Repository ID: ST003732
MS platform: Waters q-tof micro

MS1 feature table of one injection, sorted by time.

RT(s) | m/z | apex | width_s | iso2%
362 | 849.677 | 4.6e3 | 3 | -
362 | 841.712 | 2.3e3 | 3 | -
362 | 680.666 | 2.0e3 | 3 | -
362 | 644.596 | 5.7e3 | 3 | -
362 | 711.532 | 4.5e3 | 3 | 16
362 | 775.645 | 2.9e3 | 1 | -
362 | 660.568 | 2.8e3 | 3 | 16
362 | 774.658 | 2.6e3 | 1 | -
362 | 804.656 | 6.8e3 | 1 | -
362 | 840.575 | 1.8e3 | 3 | -
363 | 642.584 | 1.8e3 | 2 | -
363 | 878.701 | 1.1e4 | 3 | 18
363 | 688.614 | 2.0e3 | 2 | -
363 | 921.715 | 1.8e3 | 3 | -
363 | 666.641 | 1.7e3 | 3 | -
364 | 856.698 | 2.1e3 | 2 | -
364 | 651.649 | 3.3e3 | 4 | -
364 | 615.579 | 2.1e3 | 2 | -
364 | 634.552 | 1.6e3 | 3 | -
364 | 841.635 | 1.4e3 | 4 | -
364 | 593.599 | 7.3e3 | 3 | -
364 | 827.629 | 1.4e3 | 3 | -
364 | 618.579 | 3.9e3 | 3 | -
364 | 826.645 | 3.7e3 | 3 | -
364 | 685.517 | 2.7e3 | 2 | -
364 | 751.430 | 1.7e3 | 1 | -
365 | 596.600 | 5.3e3 | 2 | 10
365 | 874.665 | 4.6e3 | 2 | -
365 | 753.412 | 2.6e3 | 2 | -
365 | 618.594 | 2.5e3 | 3 | -
365 | 918.695 | 6.1e3 | 2 | -
365 | 839.641 | 3.4e3 | 2 | -
365 | 849.702 | 2.1e3 | 3 | -
365 | 860.716 | 1.4e3 | 4 | -
365 | 835.683 | 3.2e3 | 3 | -
365 | 664.583 | 2.0e3 | 2 | -
365 | 669.533 | 1.6e3 | 4 | -
365 | 616.601 | 6.9e3 | 3 | -
365 | 656.595 | 4.6e3 | 3 | -
365 | 657.600 | 3.1e3 | 2 | -
